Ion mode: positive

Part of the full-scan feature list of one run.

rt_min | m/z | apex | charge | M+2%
15.81 | 620.601 | 8.5e1 | - | -
15.83 | 536.516 | 8.8e1 | 1 | -
15.84 | 608.605 | 9.9e1 | - | -
15.84 | 616.571 | 8.2e1 | - | -
15.85 | 554.556 | 1.1e2 | - | -
15.86 | 632.605 | 8.0e1 | - | -
15.86 | 648.624 | 7.9e1 | - | -
15.87 | 564.540 | 1.3e2 | - | -
15.87 | 937.571 | 1.3e2 | 1 | -
15.87 | 406.324 | 1.1e2 | - | -
15.87 | 568.570 | 9.8e1 | - | -
15.88 | 711.449 | 1.3e2 | - | -
15.88 | 576.542 | 1.1e2 | - | -
15.89 | 711.459 | 1.4e2 | - | -
15.92 | 548.512 | 8.0e1 | 1 | -
15.92 | 588.540 | 8.0e1 | - | -
15.93 | 578.557 | 1.3e2 | - | -
15.94 | 536.508 | 9.1e1 | - | -
15.94 | 650.641 | 8.3e1 | - | -
15.96 | 562.526 | 9.6e1 | - | -
15.97 | 602.551 | 8.6e1 | - | -
15.97 | 813.499 | 3.0e2 | 1 | 18
15.98 | 284.291 | 3.7e2 | 1 | -
15.98 | 594.587 | 1.1e2 | - | -
15.98 | 590.558 | 1.1e2 | - | -
15.98 | 604.566 | 9.6e1 | - | -
15.99 | 618.582 | 9.0e1 | - | -
16.00 | 636.625 | 8.2e1 | - | -
16.01 | 596.603 | 8.7e1 | - | -
16.02 | 600.412 | 1.1e2 | - | -
16.02 | 554.553 | 9.6e1 | - | -
16.02 | 599.408 | 1.2e2 | - | -
16.02 | 576.535 | 9.3e1 | - | -
16.03 | 648.632 | 9.3e1 | - | -
16.03 | 524.510 | 8.8e1 | - | -
16.04 | 646.617 | 8.2e1 | - | -
16.05 | 406.331 | 9.4e1 | - | -
16.05 | 293.282 | 8.5e1 | - | -
16.06 | 310.296 | 1.5e3 | - | -
16.06 | 311.308 | 5.7e2 | 1 | -
16.08 | 604.572 | 1.2e2 | 1 | -
16.08 | 620.602 | 1.1e2 | - | -
16.08 | 622.620 | 1.1e2 | - | -
16.11 | 811.485 | 1.2e2 | 1 | 22
16.11 | 568.574 | 1.0e2 | 1 | -
16.12 | 592.572 | 1.3e2 | - | -
16.12 | 618.589 | 9.9e1 | - | -
16.12 | 634.616 | 8.7e1 | 1 | -
16.13 | 554.550 | 9.7e1 | - | -
16.13 | 590.557 | 1.2e2 | - | -
16.15 | 552.544 | 1.2e2 | 1 | -
16.16 | 650.650 | 8.8e1 | - | -
16.17 | 582.583 | 9.1e1 | - | -
16.17 | 632.602 | 8.9e1 | - | -
16.18 | 634.614 | 9.5e1 | 1 | -
16.20 | 336.320 | 6.8e2 | - | -
16.20 | 319.296 | 1.6e2 | - | -
16.22 | 580.571 | 1.4e2 | 1 | -
16.22 | 606.586 | 1.2e2 | - | -
16.23 | 406.326 | 8.1e1 | - | -
16.24 | 585.423 | 1.3e2 | - | -
16.24 | 567.415 | 1.3e2 | - | -
16.24 | 226.951 | 9.4e1 | - | -
16.24 | 584.418 | 1.1e2 | - | -
16.26 | 562.525 | 8.6e1 | - | -
16.28 | 618.594 | 9.1e1 | - | -
16.28 | 538.522 | 9.0e1 | - | -
16.29 | 633.146 | 8.3e1 | - | -
16.30 | 554.558 | 8.7e1 | - | -
16.30 | 536.509 | 8.0e1 | 1 | -
16.30 | 632.597 | 8.0e1 | - | -
16.31 | 576.534 | 8.4e1 | - | -
16.33 | 226.952 | 9.7e1 | - | -
16.34 | 607.282 | 1.7e2 | - | -
16.34 | 568.568 | 9.5e1 | - | -
16.37 | 604.565 | 9.5e1 | - | -
16.38 | 538.528 | 8.6e1 | - | -
16.39 | 634.620 | 9.4e1 | - | -
16.40 | 632.604 | 8.1e1 | - | -
16.41 | 608.601 | 1.2e2 | - | -
16.41 | 618.590 | 1.0e2 | - | -
16.41 | 564.546 | 9.6e1 | - | -
16.41 | 632.600 | 8.2e1 | - | -
16.41 | 550.525 | 1.0e2 | - | -
16.41 | 552.543 | 9.3e1 | - | -
16.43 | 622.615 | 9.6e1 | - | -
16.46 | 596.601 | 8.7e1 | - | -
16.48 | 564.541 | 9.0e1 | - | -
16.49 | 618.583 | 1.0e2 | - | -
16.49 | 552.538 | 8.4e1 | - | -
16.52 | 813.502 | 1.8e2 | 1 | -
16.52 | 101.069 | 1.4e2 | - | -
16.55 | 576.538 | 8.3e1 | - | -
16.56 | 324.323 | 9.4e1 | 1 | -
16.57 | 538.522 | 8.8e1 | - | -
16.58 | 578.555 | 1.1e2 | - | -
16.59 | 622.611 | 9.4e1 | - | -
16.59 | 618.591 | 8.3e1 | - | -
16.63 | 608.599 | 1.1e2 | - | -
16.65 | 226.948 | 1.3e2 | - | -
16.65 | 578.556 | 1.1e2 | - | -
16.66 | 580.568 | 1.1e2 | - | -
16.68 | 413.256 | 1.4e3 | - | -
16.68 | 414.265 | 4.5e2 | - | -
16.68 | 804.548 | 1.6e2 | 1 | -
16.68 | 578.549 | 9.2e1 | - | -
16.69 | 391.280 | 2.7e2 | 1 | -
16.71 | 393.293 | 4.2e2 | 1 | -
16.71 | 610.174 | 8.6e1 | 1 | -
16.76 | 226.950 | 1.5e2 | - | -
16.76 | 430.909 | 8.4e1 | - | -
16.78 | 939.588 | 8.3e1 | 1 | -
16.79 | 564.539 | 8.8e1 | - | -
16.79 | 592.573 | 1.2e2 | 1 | -
16.79 | 622.616 | 9.0e1 | - | -
16.79 | 158.962 | 8.2e1 | - | -
16.80 | 592.565 | 1.1e2 | - | -
16.80 | 618.579 | 9.1e1 | - | -
16.80 | 538.531 | 8.8e1 | - | -
16.83 | 606.589 | 1.1e2 | - | -
16.83 | 616.574 | 8.1e1 | 1 | -
16.90 | 634.614 | 9.7e1 | - | -
16.90 | 596.597 | 9.3e1 | - | -
16.90 | 393.292 | 2.6e2 | - | -
16.91 | 541.120 | 1.0e2 | - | -
16.92 | 536.155 | 1.6e2 | 1 | 42
16.92 | 622.608 | 1.0e2 | 1 | -
16.93 | 430.910 | 9.1e1 | - | -
16.94 | 552.537 | 1.1e2 | - | -
16.95 | 622.615 | 8.7e1 | - | -
16.96 | 582.589 | 8.3e1 | - | -
17.00 | 957.542 | 3.3e2 | 1 | -
17.01 | 697.645 | 1.4e2 | 1 | -
17.02 | 675.662 | 2.2e3 | 1 | -
17.02 | 338.869 | 1.4e3 | - | -
17.02 | 339.134 | 7.3e2 | - | -
17.02 | 321.308 | 6.6e2 | 1 | -
17.02 | 340.026 | 6.2e2 | - | -
17.02 | 338.771 | 5.0e2 | - | -
17.02 | 339.881 | 4.1e2 | - | -
17.02 | 340.777 | 3.6e2 | - | -
17.02 | 339.649 | 2.9e2 | - | -
17.02 | 340.263 | 1.6e2 | - | -
17.02 | 360.323 | 1.6e2 | - | -
17.02 | 341.152 | 1.5e2 | - | -
17.02 | 340.920 | 1.5e2 | - | -
17.02 | 266.172 | 1.2e2 | - | -
17.02 | 678.668 | 1.0e2 | - | -
17.03 | 954.601 | 4.5e2 | 1 | 25
17.03 | 250.173 | 4.2e2 | 1 | -
17.03 | 406.321 | 3.3e2 | 1 | -
17.03 | 228.193 | 1.4e2 | 1 | -
17.03 | 339.507 | 1.4e2 | - | -
17.03 | 1896.113 | 8.4e1 | 1 | -
17.04 | 312.321 | 3.3e2 | - | -
17.05 | 975.538 | 1.1e2 | 1 | -
17.06 | 959.558 | 5.5e3 | 1 | 18
17.06 | 1027.541 | 5.0e2 | 1 | 25
17.06 | 1095.526 | 1.1e2 | 1 | -
17.06 | 590.549 | 9.3e1 | - | -
17.06 | 915.445 | 8.8e1 | - | -
17.07 | 650.646 | 1.1e2 | - | -
17.07 | 566.549 | 1.0e2 | - | -
17.08 | 933.504 | 4.8e2 | 1 | 20
17.08 | 893.471 | 3.0e2 | 1 | 18
17.08 | 853.443 | 2.7e2 | 1 | 21
17.08 | 636.630 | 1.2e2 | - | -
17.09 | 582.581 | 9.9e1 | - | -
17.09 | 638.646 | 8.7e1 | - | -
17.09 | 595.590 | 8.3e1 | - | -
17.09 | 630.587 | 8.2e1 | - | -
17.10 | 606.583 | 1.5e2 | - | -
17.12 | 618.583 | 1.3e2 | - | -
17.12 | 604.567 | 1.2e2 | - | -
17.12 | 674.638 | 8.4e1 | - | -
17.12 | 602.545 | 8.4e1 | - | -
17.12 | 609.598 | 8.4e1 | - | -
17.13 | 620.594 | 1.3e2 | - | -
17.13 | 578.554 | 1.3e2 | - | -
17.13 | 552.542 | 1.1e2 | - | -
17.13 | 660.626 | 9.8e1 | - | -
17.13 | 593.567 | 8.9e1 | - | -
17.14 | 578.560 | 1.3e2 | - | -
17.14 | 658.609 | 9.1e1 | - | -
17.14 | 621.604 | 8.7e1 | - | -
17.14 | 678.677 | 8.4e1 | - | -
17.15 | 590.554 | 1.1e2 | - | -
17.15 | 568.567 | 1.1e2 | - | -
17.15 | 646.617 | 1.0e2 | - | -
17.15 | 664.646 | 9.6e1 | - | -
17.15 | 676.656 | 9.0e1 | - | -
17.16 | 594.584 | 1.4e2 | - | -
17.16 | 606.589 | 1.4e2 | - | -
17.16 | 634.618 | 1.3e2 | - | -
17.16 | 564.539 | 1.3e2 | - | -
17.16 | 536.510 | 8.7e1 | - | -
17.16 | 630.581 | 8.1e1 | - | -
17.17 | 582.587 | 1.1e2 | 1 | -
17.17 | 538.524 | 9.8e1 | - | -
17.17 | 607.593 | 8.9e1 | - | -
17.17 | 644.599 | 8.6e1 | - | -
17.17 | 620.600 | 1.4e2 | - | -
17.17 | 554.554 | 9.5e1 | - | -
17.17 | 638.638 | 9.2e1 | - | -
17.17 | 574.522 | 8.7e1 | - | -
17.18 | 580.568 | 1.3e2 | - | -
17.19 | 548.508 | 8.2e1 | 1 | -
17.20 | 783.495 | 1.4e2 | 1 | -
17.20 | 632.597 | 1.1e2 | - | -
17.20 | 590.552 | 1.1e2 | - | -
17.20 | 630.590 | 8.7e1 | - | -
17.20 | 652.652 | 8.2e1 | - | -
17.21 | 624.627 | 9.1e1 | - | -
17.21 | 581.574 | 8.0e1 | - | -
17.24 | 596.597 | 1.1e2 | - | -
17.25 | 592.567 | 1.4e2 | - | -
17.26 | 566.554 | 1.4e2 | - | -
17.26 | 610.610 | 1.1e2 | 1 | -
17.26 | 664.651 | 9.3e1 | - | -
17.26 | 638.643 | 8.6e1 | - | -
17.27 | 685.424 | 1.1e3 | 1 | 13
17.27 | 708.503 | 4.3e2 | 1 | 18
17.27 | 763.507 | 4.2e2 | - | -
17.27 | 524.508 | 8.2e1 | - | -
17.28 | 694.485 | 4.5e2 | 1 | 16
17.28 | 764.516 | 3.4e2 | 1 | -
17.28 | 663.443 | 2.8e2 | 1 | -
17.28 | 695.487 | 2.1e2 | 1 | -
17.28 | 751.511 | 1.0e2 | 1 | -
17.28 | 562.522 | 9.3e1 | 1 | -
17.28 | 742.486 | 2.9e2 | 1 | 15
17.28 | 606.583 | 1.4e2 | - | -
17.29 | 650.649 | 1.1e2 | - | -
17.29 | 658.610 | 8.0e1 | - | -
17.30 | 608.599 | 1.5e2 | - | -
17.30 | 580.574 | 1.1e2 | - | -
17.32 | 650.641 | 1.0e2 | 1 | -
17.33 | 688.655 | 8.3e1 | - | -
17.34 | 421.323 | 2.0e2 | - | -
17.34 | 630.583 | 9.6e1 | - | -
17.34 | 226.949 | 1.9e2 | - | -
17.34 | 664.664 | 8.2e1 | - | -
17.36 | 638.639 | 1.0e2 | - | -
17.37 | 580.566 | 1.3e2 | - | -
17.37 | 540.544 | 7.9e1 | - | -
17.38 | 594.589 | 1.3e2 | - | -
17.38 | 624.625 | 9.7e1 | - | -
17.38 | 602.552 | 9.7e1 | - | -
17.38 | 621.594 | 8.4e1 | - | -
17.39 | 636.622 | 1.3e2 | - | -
17.39 | 582.580 | 1.1e2 | - | -
17.39 | 676.660 | 8.6e1 | - | -
17.39 | 674.643 | 8.6e1 | - | -
17.40 | 158.962 | 1.1e2 | - | -
17.40 | 660.624 | 9.1e1 | - | -
17.41 | 430.911 | 1.2e2 | - | -
17.41 | 590.546 | 1.1e2 | - | -
17.42 | 622.614 | 1.3e2 | - | -
17.42 | 552.533 | 1.1e2 | 1 | -
17.42 | 540.530 | 8.3e1 | - | -
17.42 | 588.533 | 8.2e1 | - | -
17.43 | 576.539 | 1.1e2 | - | -
17.44 | 646.614 | 1.0e2 | - | -
17.45 | 608.600 | 1.4e2 | - | -
17.45 | 596.602 | 9.9e1 | - | -
17.45 | 602.546 | 8.5e1 | - | -
17.45 | 933.479 | 1.3e2 | - | -
17.46 | 904.505 | 1.0e2 | - | -
17.47 | 813.479 | 3.7e2 | 1 | 29
17.47 | 766.476 | 1.7e2 | 1 | -
17.47 | 788.452 | 8.5e1 | - | -
17.48 | 797.470 | 1.2e4 | - | -
17.48 | 798.499 | 9.5e3 | - | -
17.48 | 799.513 | 2.8e3 | 1 | -
17.48 | 1572.024 | 2.7e3 | 1 | 49
17.48 | 792.547 | 2.4e3 | 1 | 19
17.48 | 771.451 | 2.0e3 | 1 | 15
17.48 | 731.422 | 1.4e3 | 1 | -
17.48 | 691.392 | 1.2e3 | 1 | 12
17.48 | 806.562 | 8.8e2 | 1 | 16
17.48 | 865.488 | 8.4e2 | 1 | 19
17.48 | 613.474 | 4.6e2 | - | -
17.48 | 820.578 | 3.1e2 | - | -
17.48 | 833.452 | 2.2e2 | 1 | -
17.48 | 733.439 | 2.2e2 | 1 | -
17.48 | 1640.001 | 1.7e2 | 1 | -
17.48 | 765.432 | 1.5e2 | - | -
17.48 | 805.467 | 1.4e2 | - | -
17.48 | 707.383 | 1.3e2 | - | -
17.48 | 844.508 | 1.2e2 | - | -
17.48 | 726.437 | 1.2e2 | - | -
17.48 | 787.435 | 1.2e2 | - | -
17.49 | 753.390 | 5.1e2 | 1 | -
17.49 | 725.396 | 1.4e2 | - | -
17.49 | 747.414 | 9.9e1 | - | -
17.50 | 1001.464 | 1.5e2 | 1 | -
17.50 | 632.606 | 9.9e1 | - | -
17.50 | 648.630 | 1.2e2 | - | -
17.51 | 550.525 | 1.1e2 | - | -
17.52 | 634.613 | 1.2e2 | - | -
17.52 | 618.590 | 1.1e2 | - | -
17.52 | 662.643 | 9.9e1 | 1 | -
17.52 | 616.569 | 9.3e1 | - | -
17.52 | 644.594 | 9.2e1 | - | -
17.52 | 595.580 | 8.4e1 | - | -
17.53 | 961.567 | 1.3e2 | - | -
17.53 | 650.642 | 1.0e2 | - | -
17.54 | 338.333 | 1.0e2 | 1 | -
17.54 | 536.510 | 8.6e1 | - | -
17.54 | 664.659 | 8.6e1 | - | -
17.54 | 624.624 | 8.5e1 | - | -
17.55 | 552.539 | 1.1e2 | - | -
17.55 | 660.620 | 8.7e1 | - | -
17.56 | 632.599 | 1.0e2 | - | -
17.56 | 538.523 | 9.4e1 | - | -
17.56 | 621.596 | 8.5e1 | - | -
17.56 | 554.552 | 8.3e1 | - | -
17.60 | 171.181 | 1.0e2 | - | -
17.61 | 662.639 | 9.3e1 | - | -
17.62 | 616.572 | 8.0e1 | - | -
17.65 | 226.948 | 2.9e2 | - | -
17.65 | 430.908 | 2.4e2 | 1 | -
17.65 | 158.962 | 1.7e2 | - | -
17.65 | 838.827 | 1.4e2 | - | -
17.65 | 362.921 | 1.4e2 | - | -
17.65 | 467.095 | 1.3e2 | - | -
17.65 | 498.893 | 1.2e2 | - | -
17.66 | 702.852 | 1.4e2 | - | -
17.66 | 770.834 | 1.4e2 | - | -
17.66 | 906.814 | 1.0e2 | - | -
17.67 | 566.552 | 1.2e2 | 3 | -
17.67 | 974.802 | 8.9e1 | - | -
17.67 | 634.863 | 1.4e2 | - | -
17.68 | 618.584 | 1.2e2 | - | -
17.70 | 662.646 | 9.6e1 | - | -
17.70 | 540.539 | 7.9e1 | - | -
17.72 | 265.963 | 8.9e1 | - | -
17.72 | 554.552 | 8.7e1 | 1 | -
17.72 | 622.618 | 1.2e2 | - | -
17.72 | 564.537 | 1.0e2 | - | -
17.73 | 568.570 | 9.7e1 | - | -
17.73 | 590.545 | 9.4e1 | - | -
17.73 | 664.662 | 8.7e1 | - | -
17.74 | 636.628 | 1.3e2 | - | -
17.75 | 610.613 | 8.9e1 | - | -
17.75 | 562.522 | 8.8e1 | - | -
17.75 | 688.650 | 8.4e1 | - | -
17.76 | 632.595 | 1.1e2 | - | -
17.76 | 636.635 | 1.1e2 | 1 | 77
17.76 | 596.597 | 1.0e2 | - | -
17.76 | 582.579 | 1.0e2 | 1 | -
17.76 | 610.605 | 9.4e1 | - | -
17.77 | 592.569 | 1.3e2 | 1 | -
17.77 | 648.624 | 1.2e2 | - | -
17.77 | 576.538 | 9.8e1 | - | -
17.77 | 624.626 | 9.7e1 | - | -
17.77 | 616.562 | 8.7e1 | - | -
17.77 | 621.594 | 8.5e1 | - | -
17.78 | 676.663 | 8.8e1 | - | -
17.79 | 144.980 | 2.9e2 | - | -
17.79 | 103.955 | 8.9e1 | - | -
17.79 | 588.539 | 8.3e1 | - | -
17.80 | 146.977 | 1.6e2 | - | -
17.81 | 184.979 | 8.5e2 | - | -
17.81 | 490.808 | 5.7e2 | - | -
17.81 | 453.779 | 4.9e2 | - | -
17.82 | 449.785 | 2.3e2 | - | -
17.82 | 153.948 | 1.7e2 | - | -
17.82 | 102.506 | 8.8e1 | - | -
17.83 | 223.985 | 1.4e2 | - | -
17.83 | 421.789 | 1.3e2 | - | -
17.83 | 300.887 | 8.6e1 | - | -
17.83 | 186.954 | 2.8e2 | - | -
17.83 | 182.965 | 2.8e2 | - | -
17.83 | 128.950 | 2.2e2 | - | -
17.83 | 270.883 | 1.2e2 | - | -
17.83 | 242.882 | 1.0e2 | - | -
17.83 | 274.858 | 8.7e1 | - | -
17.84 | 282.904 | 8.1e1 | - | -
17.88 | 241.878 | 4.0e2 | - | -
17.89 | 131.928 | 1.6e2 | - | -
17.89 | 172.956 | 1.3e2 | - | -
17.90 | 275.884 | 1.7e2 | - | -
17.91 | 275.880 | 1.4e2 | 1 | -
17.91 | 111.979 | 1.1e2 | - | -
17.92 | 110.016 | 2.1e2 | - | -
17.92 | 258.882 | 1.6e2 | - | -
17.93 | 182.977 | 1.8e2 | - | -
17.94 | 154.984 | 1.6e2 | - | -
17.94 | 111.973 | 1.1e2 | - | -
17.94 | 130.964 | 2.5e2 | 1 | -
17.99 | 234.943 | 1.7e2 | - | -
17.99 | 154.987 | 1.5e2 | - | -
17.99 | 193.918 | 1.3e2 | - | -
17.99 | 334.868 | 8.5e1 | - | -
18.02 | 334.869 | 8.5e1 | - | -
18.03 | 113.959 | 6.0e2 | - | -
18.13 | 141.954 | 5.5e2 | - | -
18.16 | 246.862 | 9.9e1 | - | -
